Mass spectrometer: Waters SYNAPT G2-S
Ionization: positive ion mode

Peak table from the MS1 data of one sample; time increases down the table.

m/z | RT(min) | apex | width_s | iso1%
261.183 | 6.87 | 2.0e3 | 37 | -
351.177 | 6.87 | 2.0e3 | 53 | -
539.280 | 6.87 | 2.0e3 | 50 | -
335.182 | 6.87 | 1.9e3 | 41 | -
419.237 | 6.87 | 1.8e3 | 25 | -
333.167 | 6.87 | 1.7e3 | 50 | -
377.192 | 6.87 | 1.7e3 | 55 | -
241.194 | 6.87 | 1.6e3 | 51 | -
367.208 | 6.87 | 1.6e3 | 70 | -
335.219 | 6.87 | 1.6e3 | 66 | -
363.213 | 6.87 | 1.3e3 | 37 | -
373.197 | 6.87 | 1.3e3 | 33 | -
521.269 | 6.87 | 1.2e3 | 54 | -
291.193 | 6.87 | 1.2e3 | 58 | -
279.194 | 6.87 | 1.0e3 | 49 | -
267.193 | 6.87 | 1.0e3 | 42 | -
231.209 | 6.87 | 9.0e2 | 42 | -
509.232 | 6.94 | 3.2e3 | 17 | -
467.223 | 6.94 | 2.9e3 | 42 | -
495.219 | 6.94 | 2.8e3 | 17 | -
309.202 | 6.94 | 2.3e3 | 17 | -
427.230 | 6.94 | 2.3e3 | 16 | -
507.216 | 6.94 | 2.2e3 | 20 | -
531.293 | 6.94 | 2.2e3 | 46 | -
425.214 | 6.94 | 2.2e3 | 36 | -
337.197 | 6.94 | 1.6e3 | 58 | -
537.263 | 6.94 | 1.5e3 | 58 | -
229.194 | 6.94 | 1.4e3 | 66 | -
233.189 | 7.02 | 2.3e3 | 25 | -
541.295 | 7.02 | 2.0e3 | 29 | -
405.260 | 7.02 | 1.9e3 | 41 | -
350.231 | 7.02 | 1.7e3 | 20 | -
499.286 | 7.02 | 1.2e3 | 45 | -
269.225 | 7.02 | 1.0e3 | 49 | -
217.195 | 7.02 | 9.9e2 | 49 | -
382.257 | 7.08 | 3.2e3 | 17 | -
463.190 | 7.08 | 2.3e3 | 53 | -
509.268 | 7.08 | 2.1e3 | 58 | -
481.239 | 7.08 | 2.0e3 | 58 | -
213.146 | 7.08 | 1.9e3 | 24 | -
439.227 | 7.08 | 1.3e3 | 50 | -
471.218 | 7.08 | 1.0e3 | 29 | -
245.225 | 7.08 | 7.7e2 | 40 | -
199.148 | 7.14 | 2.5e3 | 66 | -
523.249 | 7.14 | 1.9e3 | 37 | -
497.284 | 7.14 | 1.7e3 | 29 | -
567.272 | 7.14 | 1.7e3 | 20 | -
379.207 | 7.14 | 1.6e3 | 24 | -
523.284 | 7.14 | 1.2e3 | 57 | -
347.218 | 7.14 | 1.1e3 | 20 | -
421.255 | 7.14 | 9.6e2 | 15 | -
293.209 | 7.14 | 8.3e2 | 20 | -
163.148 | 7.22 | 2.9e3 | 54 | -
321.256 | 7.22 | 2.8e3 | 32 | -
469.238 | 7.22 | 2.4e3 | 45 | -
377.228 | 7.22 | 2.3e3 | 53 | -
493.238 | 7.22 | 1.1e3 | 58 | -
235.206 | 7.22 | 1.1e3 | 29 | -
271.241 | 7.22 | 8.0e2 | 48 | -
455.260 | 7.27 | 2.1e3 | 29 | -
395.166 | 7.27 | 2.1e3 | 29 | -
483.255 | 7.27 | 1.3e3 | 25 | -
527.317 | 7.27 | 1.3e3 | 25 | -
497.234 | 7.27 | 1.1e3 | 21 | -
507.256 | 7.27 | 1.1e3 | 29 | -
337.234 | 7.27 | 9.8e2 | 29 | -
261.220 | 7.27 | 9.1e2 | 32 | -
525.301 | 7.27 | 8.2e2 | 29 | -
401.226 | 7.27 | 7.9e2 | 28 | -
453.245 | 7.27 | 7.4e2 | 29 | -
125.986 | 7.27 | 6.3e2 | 44 | -
359.218 | 7.27 | 5.4e2 | 28 | -
607.278 | 7.35 | 3.0e3 | 37 | -
257.225 | 7.35 | 2.7e3 | 46 | -
468.269 | 7.35 | 2.7e3 | 21 | -
345.275 | 7.35 | 1.6e3 | 20 | -
469.275 | 7.35 | 1.5e3 | 17 | -
385.308 | 7.35 | 1.1e3 | 20 | -
503.258 | 7.35 | 9.1e2 | 20 | -
259.241 | 7.35 | 7.6e2 | 33 | -
539.316 | 7.35 | 6.0e2 | 24 | -
495.254 | 7.41 | 2.3e3 | 32 | -
635.372 | 7.41 | 1.1e3 | 23 | -
481.275 | 7.41 | 1.1e3 | 40 | -
471.255 | 7.41 | 9.8e2 | 23 | -
495.293 | 7.41 | 9.3e2 | 48 | -
633.360 | 7.41 | 6.5e2 | 20 | -
541.331 | 7.41 | 4.8e2 | 28 | -
575.275 | 7.41 | 4.1e2 | 15 | -
289.176 | 7.49 | 2.1e3 | 25 | -
271.187 | 7.49 | 1.5e3 | 28 | -
337.251 | 7.49 | 1.2e3 | 33 | -
203.106 | 7.49 | 7.6e2 | 16 | -
485.264 | 7.49 | 6.4e2 | 20 | -
479.258 | 7.55 | 1.1e3 | 37 | -
419.201 | 7.55 | 1.0e3 | 25 | -
505.274 | 7.55 | 7.8e2 | 40 | 50
547.285 | 7.55 | 5.6e2 | 25 | -
310.197 | 7.55 | 3.2e2 | 48 | -
447.270 | 7.55 | 2.6e2 | 23 | -
405.223 | 7.61 | 1.9e3 | 20 | -
483.289 | 7.61 | 9.6e2 | 15 | -
181.072 | 7.61 | 5.4e2 | 37 | -
465.282 | 7.61 | 5.1e2 | 37 | -
379.240 | 7.61 | 4.9e2 | 20 | -
144.992 | 7.61 | 3.5e2 | 48 | -
537.300 | 7.69 | 1.8e3 | 16 | 28
464.282 | 7.69 | 8.2e2 | 20 | -
323.183 | 7.69 | 7.3e2 | 16 | -
251.127 | 7.75 | 1.2e3 | 28 | -
491.262 | 7.75 | 6.3e2 | 35 | -
371.159 | 7.75 | 2.8e2 | 48 | -
367.207 | 7.82 | 2.1e3 | 25 | -
350.253 | 7.82 | 1.8e3 | 28 | -
447.235 | 7.82 | 1.6e3 | 16 | -
497.304 | 7.82 | 7.1e2 | 16 | -
507.290 | 7.82 | 6.6e2 | 43 | -
519.290 | 7.82 | 4.9e2 | 28 | -
345.202 | 7.82 | 3.6e2 | 31 | -
421.218 | 7.88 | 1.2e3 | 28 | -
509.306 | 7.88 | 4.3e2 | 23 | -
130.066 | 7.88 | 1.8e2 | 28 | -
166.097 | 7.88 | 1.8e2 | 39 | -
300.326 | 7.96 | 6.5e2 | 20 | -
259.165 | 7.96 | 4.6e2 | 39 | -
182.058 | 7.96 | 4.0e2 | 28 | -
149.096 | 8.02 | 1.1e3 | 36 | -
329.207 | 8.02 | 9.9e2 | 20 | -
145.955 | 8.02 | 4.0e2 | 88 | -
327.192 | 8.02 | 3.9e2 | 48 | -
116.972 | 8.02 | 3.7e2 | 52 | -
337.233 | 8.07 | 2.8e3 | 28 | -
141.983 | 8.07 | 2.5e3 | 132 | -
539.316 | 8.07 | 2.7e2 | 28 | -
217.885 | 8.07 | 2.3e2 | 36 | -
104.955 | 8.07 | 2.1e2 | 71 | -
307.187 | 8.15 | 2.5e3 | 16 | -
149.060 | 8.15 | 1.3e3 | 24 | -
237.146 | 8.15 | 1.0e3 | 24 | -
138.973 | 8.15 | 2.9e2 | 64 | -
337.197 | 8.15 | 2.8e2 | 31 | -
119.957 | 8.15 | 2.6e2 | 71 | -
117.070 | 8.15 | 2.4e2 | 44 | -
351.214 | 8.21 | 8.2e2 | 16 | -
186.185 | 8.21 | 3.6e2 | 33 | -
115.964 | 8.29 | 2.8e3 | 129 | -
311.258 | 8.29 | 1.4e3 | 28 | -
117.960 | 8.29 | 1.4e3 | 127 | -
286.309 | 8.29 | 8.7e2 | 24 | -
100.510 | 8.29 | 7.1e2 | 97 | -
230.141 | 8.29 | 3.3e2 | 59 | -
165.113 | 8.29 | 2.6e2 | 56 | -
100.014 | 8.29 | 2.2e2 | 79 | -
437.346 | 8.29 | 2.0e2 | 28 | -
133.064 | 8.35 | 1.4e3 | 185 | -
249.183 | 8.35 | 1.0e3 | 39 | -
215.888 | 8.35 | 5.2e2 | 87 | -
321.239 | 8.35 | 3.7e2 | 36 | -
283.223 | 8.35 | 2.9e2 | 23 | -
280.097 | 8.35 | 2.5e2 | 28 | -
118.968 | 8.35 | 2.3e2 | 51 | -
124.965 | 8.42 | 2.4e3 | 104 | 14
102.955 | 8.42 | 8.4e2 | 88 | -
143.959 | 8.42 | 6.4e2 | 56 | -
140.994 | 8.42 | 6.1e2 | 33 | -
385.174 | 8.42 | 4.3e2 | 20 | -
321.202 | 8.42 | 3.6e2 | 36 | -
325.196 | 8.42 | 3.5e2 | 20 | -
137.964 | 8.42 | 3.4e2 | 84 | -
112.968 | 8.42 | 3.2e2 | 41 | -
401.149 | 8.42 | 2.2e2 | 36 | -
312.218 | 8.42 | 1.9e2 | 24 | -
333.237 | 8.48 | 2.2e2 | 33 | -
289.153 | 8.54 | 1.7e3 | 15 | -
304.299 | 8.54 | 1.3e3 | 15 | -
243.134 | 8.54 | 1.1e3 | 15 | -
101.965 | 8.54 | 6.1e2 | 28 | -
385.180 | 8.54 | 3.7e2 | 51 | -
142.984 | 8.54 | 3.4e2 | 33 | -
365.228 | 8.54 | 3.3e2 | 31 | -
135.971 | 8.54 | 3.0e2 | 52 | -
257.910 | 8.54 | 1.4e2 | 33 | -
338.230 | 8.54 | 1.4e2 | 20 | -
326.377 | 8.62 | 1.8e3 | 16 | -
263.197 | 8.62 | 1.3e3 | 20 | -
126.960 | 8.62 | 9.1e2 | 92 | -
143.981 | 8.62 | 4.3e2 | 84 | -
101.958 | 8.62 | 3.4e2 | 43 | -
282.278 | 8.67 | 2.9e3 | 16 | -
182.961 | 8.67 | 3.8e2 | 28 | -
245.878 | 8.67 | 3.2e2 | 48 | -
130.065 | 8.67 | 1.8e2 | 20 | -
335.217 | 8.75 | 2.1e3 | 20 | -
360.360 | 8.75 | 9.4e2 | 16 | -
105.034 | 8.75 | 8.0e2 | 16 | -
243.884 | 8.75 | 6.3e2 | 115 | -
351.192 | 8.75 | 5.9e2 | 12 | -
235.168 | 8.75 | 5.6e2 | 40 | -
379.243 | 8.75 | 4.0e2 | 16 | -
133.975 | 8.75 | 3.1e2 | 108 | -
269.208 | 8.81 | 3.1e3 | 16 | -
361.232 | 8.81 | 2.9e3 | 16 | -
317.208 | 8.81 | 7.2e2 | 20 | -
473.306 | 8.81 | 6.7e2 | 15 | -
279.192 | 8.81 | 4.6e2 | 36 | -
142.988 | 8.81 | 3.8e2 | 67 | -
441.225 | 8.81 | 3.5e2 | 31 | -
140.991 | 8.81 | 2.9e2 | 43 | -
128.957 | 8.81 | 2.6e2 | 59 | -
310.201 | 8.81 | 1.9e2 | 33 | -
401.140 | 8.81 | 1.7e2 | 20 | -
165.991 | 8.89 | 8.9e2 | 97 | -
174.090 | 8.89 | 4.3e2 | 56 | -
277.213 | 8.95 | 1.8e3 | 25 | -
360.247 | 8.95 | 6.4e2 | 23 | -
132.056 | 8.95 | 4.2e2 | 63 | -
319.223 | 8.95 | 4.2e2 | 64 | -
218.108 | 8.95 | 2.8e2 | 40 | -
405.173 | 8.95 | 1.9e2 | 31 | -
138.980 | 9.00 | 2.8e2 | 84 | -
118.975 | 9.00 | 2.0e2 | 44 | -
136.086 | 9.00 | 1.9e2 | 33 | -
226.158 | 9.08 | 2.6e3 | 16 | -
156.042 | 9.08 | 5.7e2 | 81 | -
167.986 | 9.08 | 3.8e2 | 95 | -
507.327 | 9.14 | 2.4e3 | 12 | -
550.428 | 9.14 | 2.1e3 | 21 | -
291.229 | 9.14 | 1.5e3 | 25 | -
464.305 | 9.14 | 8.4e2 | 12 | -
363.249 | 9.22 | 2.4e3 | 12 | -
321.239 | 9.22 | 1.1e3 | 20 | -
369.351 | 9.22 | 6.2e2 | 12 | -
153.065 | 9.22 | 3.3e2 | 124 | -
311.217 | 9.28 | 1.1e3 | 32 | -
399.213 | 9.28 | 9.7e2 | 20 | -
349.235 | 9.28 | 7.8e2 | 16 | -
367.242 | 9.28 | 7.1e2 | 20 | -
415.187 | 9.28 | 6.7e2 | 15 | -
247.240 | 9.28 | 4.6e2 | 20 | -
335.222 | 9.28 | 2.6e2 | 16 | -
313.213 | 9.36 | 1.7e3 | 33 | -
305.243 | 9.36 | 1.6e3 | 28 | -
324.325 | 9.36 | 7.8e2 | 20 | -
307.224 | 9.36 | 6.3e2 | 20 | -
345.239 | 9.36 | 5.4e2 | 28 | -
157.083 | 9.36 | 3.5e2 | 52 | -
381.260 | 9.36 | 2.9e2 | 28 | -
311.125 | 9.42 | 3.2e3 | 20 | -
535.319 | 9.42 | 1.1e3 | 12 | -
343.073 | 9.42 | 8.1e2 | 15 | -
343.131 | 9.42 | 7.5e2 | 37 | -
251.045 | 9.42 | 6.5e2 | 37 | -
445.289 | 9.42 | 6.3e2 | 15 | -
623.371 | 9.42 | 4.3e2 | 32 | -
138.055 | 9.42 | 3.8e2 | 56 | -
130.086 | 9.42 | 3.6e2 | 68 | -
686.196 | 9.42 | 3.1e2 | 28 | -
283.263 | 9.42 | 3.0e2 | 17 | -
362.761 | 9.42 | 2.9e2 | 40 | -
327.099 | 9.47 | 1.9e3 | 20 | -
357.239 | 9.47 | 9.8e2 | 28 | -
362.301 | 9.47 | 9.7e2 | 12 | -
622.469 | 9.47 | 7.7e2 | 20 | -
125.071 | 9.47 | 5.8e2 | 45 | -
136.048 | 9.47 | 5.6e2 | 93 | -
300.788 | 9.47 | 5.4e2 | 25 | -
243.122 | 9.47 | 5.3e2 | 24 | -
359.103 | 9.47 | 5.0e2 | 20 | -
227.126 | 9.47 | 4.2e2 | 53 | -
401.145 | 9.47 | 4.1e2 | 53 | -
258.277 | 9.47 | 4.0e2 | 37 | -
684.201 | 9.47 | 3.9e2 | 69 | -
180.903 | 9.47 | 3.8e2 | 28 | -
685.201 | 9.47 | 3.5e2 | 24 | -
533.218 | 9.47 | 3.5e2 | 224 | -
377.324 | 9.47 | 3.1e2 | 24 | -
637.244 | 9.47 | 2.8e2 | 28 | -
185.889 | 9.47 | 2.5e2 | 33 | -
293.171 | 9.47 | 2.4e2 | 40 | -
579.259 | 9.47 | 2.3e2 | 40 | -
312.214 | 9.47 | 2.2e2 | 48 | -
399.306 | 9.55 | 2.7e3 | 28 | 22
373.232 | 9.55 | 2.5e3 | 13 | -
389.205 | 9.55 | 1.7e3 | 13 | -
403.243 | 9.55 | 1.6e3 | 13 | -
301.074 | 9.55 | 1.6e3 | 255 | -
319.260 | 9.55 | 1.1e3 | 17 | -
445.166 | 9.55 | 9.9e2 | 28 | -
705.129 | 9.55 | 8.4e2 | 28 | 38
236.167 | 9.55 | 8.4e2 | 73 | -
327.226 | 9.55 | 7.7e2 | 32 | -
160.097 | 9.55 | 7.5e2 | 76 | -
224.029 | 9.55 | 7.2e2 | 124 | -
289.152 | 9.55 | 4.6e2 | 65 | -
193.132 | 9.55 | 4.3e2 | 100 | -
229.155 | 9.55 | 4.3e2 | 61 | -
423.269 | 9.55 | 3.9e2 | 28 | -
258.821 | 9.55 | 3.7e2 | 65 | -
202.861 | 9.55 | 2.5e2 | 25 | -
427.243 | 9.61 | 2.5e3 | 17 | -
171.099 | 9.61 | 1.7e3 | 227 | -
503.331 | 9.61 | 8.0e2 | 13 | -
664.513 | 9.61 | 5.7e2 | 20 | -
236.997 | 9.61 | 4.6e2 | 28 | -
187.096 | 9.61 | 4.3e2 | 28 | -
352.801 | 9.61 | 4.2e2 | 53 | -
231.122 | 9.61 | 3.7e2 | 36 | -
681.266 | 9.61 | 3.5e2 | 45 | -
377.176 | 9.61 | 3.4e2 | 73 | -
329.190 | 9.61 | 3.4e2 | 89 | -
259.094 | 9.61 | 2.1e2 | 41 | -
619.433 | 9.69 | 2.7e3 | 17 | -
184.889 | 9.69 | 2.2e3 | 53 | -
256.263 | 9.69 | 2.1e3 | 17 | -
353.207 | 9.69 | 1.4e3 | 21 | -
261.130 | 9.69 | 8.9e2 | 244 | -
152.022 | 9.69 | 8.3e2 | 48 | -
368.773 | 9.69 | 4.8e2 | 53 | -
577.244 | 9.69 | 4.1e2 | 88 | -
303.104 | 9.69 | 4.1e2 | 48 | -
320.864 | 9.69 | 3.4e2 | 64 | -
274.095 | 9.69 | 2.9e2 | 89 | -
399.246 | 9.69 | 2.8e2 | 48 | -
166.084 | 9.75 | 2.8e3 | 132 | -
200.862 | 9.75 | 1.7e3 | 71 | -
199.180 | 9.75 | 1.5e3 | 80 | -
185.115 | 9.75 | 9.3e2 | 112 | -
383.276 | 9.75 | 7.9e2 | 23 | -
369.259 | 9.75 | 7.9e2 | 20 | -
302.077 | 9.75 | 5.2e2 | 71 | -
449.197 | 9.75 | 5.1e2 | 255 | -
376.217 | 9.75 | 4.4e2 | 163 | -
376.317 | 9.75 | 4.3e2 | 25 | -
300.786 | 9.75 | 4.1e2 | 52 | -
489.190 | 9.75 | 3.8e2 | 76 | -
182.078 | 9.75 | 3.5e2 | 76 | -
335.254 | 9.75 | 3.3e2 | 23 | -
609.359 | 9.75 | 3.2e2 | 20 | -
207.124 | 9.75 | 2.9e2 | 45 | -
221.114 | 9.75 | 2.7e2 | 23 | -
705.116 | 9.75 | 2.5e2 | 36 | -
114.066 | 9.83 | 1.9e3 | 99 | -
261.109 | 9.83 | 1.2e3 | 116 | -
427.301 | 9.83 | 1.1e3 | 20 | -
268.849 | 9.83 | 8.7e2 | 63 | -
353.264 | 9.83 | 7.8e2 | 12 | -
441.295 | 9.83 | 6.7e2 | 60 | -
284.813 | 9.83 | 6.6e2 | 48 | -
216.922 | 9.83 | 5.5e2 | 101 | -
284.822 | 9.83 | 5.5e2 | 51 | -
331.210 | 9.83 | 5.5e2 | 49 | -
167.079 | 9.83 | 4.8e2 | 152 | -
398.239 | 9.83 | 4.8e2 | 125 | -
336.127 | 9.83 | 3.6e2 | 25 | -
104.071 | 9.83 | 3.6e2 | 101 | -
316.762 | 9.83 | 3.5e2 | 53 | -
229.105 | 9.83 | 3.4e2 | 40 | -
164.930 | 9.83 | 3.3e2 | 84 | -
611.181 | 9.83 | 3.2e2 | 33 | -
377.213 | 9.83 | 3.1e2 | 28 | -
201.110 | 9.83 | 3.0e2 | 32 | -
199.093 | 9.83 | 2.5e2 | 33 | -
171.149 | 9.89 | 2.1e3 | 240 | 13
187.126 | 9.89 | 1.5e3 | 145 | -
360.242 | 9.89 | 1.2e3 | 124 | -
216.836 | 9.89 | 1.2e3 | 63 | -
110.072 | 9.89 | 9.6e2 | 96 | -
250.177 | 9.89 | 5.6e2 | 40 | -
137.071 | 9.89 | 5.5e2 | 121 | -
352.809 | 9.89 | 5.2e2 | 79 | -
206.875 | 9.89 | 4.3e2 | 51 | -
310.200 | 9.89 | 4.1e2 | 35 | -
151.098 | 9.89 | 3.8e2 | 84 | -
230.138 | 9.89 | 3.7e2 | 73 | -
126.067 | 9.89 | 3.3e2 | 41 | -
172.094 | 9.89 | 2.8e2 | 20 | -
404.823 | 9.89 | 2.7e2 | 48 | -
174.127 | 9.94 | 1.2e3 | 247 | -
257.135 | 9.94 | 1.0e3 | 212 | -
252.875 | 9.94 | 6.2e2 | 73 | -
232.810 | 9.94 | 6.2e2 | 61 | -
347.129 | 9.94 | 6.1e2 | 84 | -
333.149 | 9.94 | 5.3e2 | 96 | -
501.371 | 9.94 | 5.1e2 | 36 | -
336.836 | 9.94 | 4.9e2 | 81 | -
141.066 | 9.94 | 4.8e2 | 153 | -
318.123 | 9.94 | 4.5e2 | 153 | -
339.250 | 9.94 | 4.3e2 | 60 | -
366.240 | 9.94 | 4.0e2 | 43 | -
229.070 | 9.94 | 3.8e2 | 25 | -
222.850 | 9.94 | 3.2e2 | 76 | -
218.834 | 9.94 | 3.1e2 | 28 | -
653.283 | 9.94 | 3.0e2 | 92 | -
190.096 | 9.94 | 3.0e2 | 109 | -
357.114 | 9.94 | 2.9e2 | 28 | -
400.215 | 9.94 | 2.8e2 | 59 | -
421.318 | 9.94 | 2.7e2 | 25 | -
624.753 | 9.94 | 2.1e2 | 40 | -
207.110 | 10.02 | 9.6e2 | 144 | -
383.272 | 10.02 | 6.9e2 | 20 | -
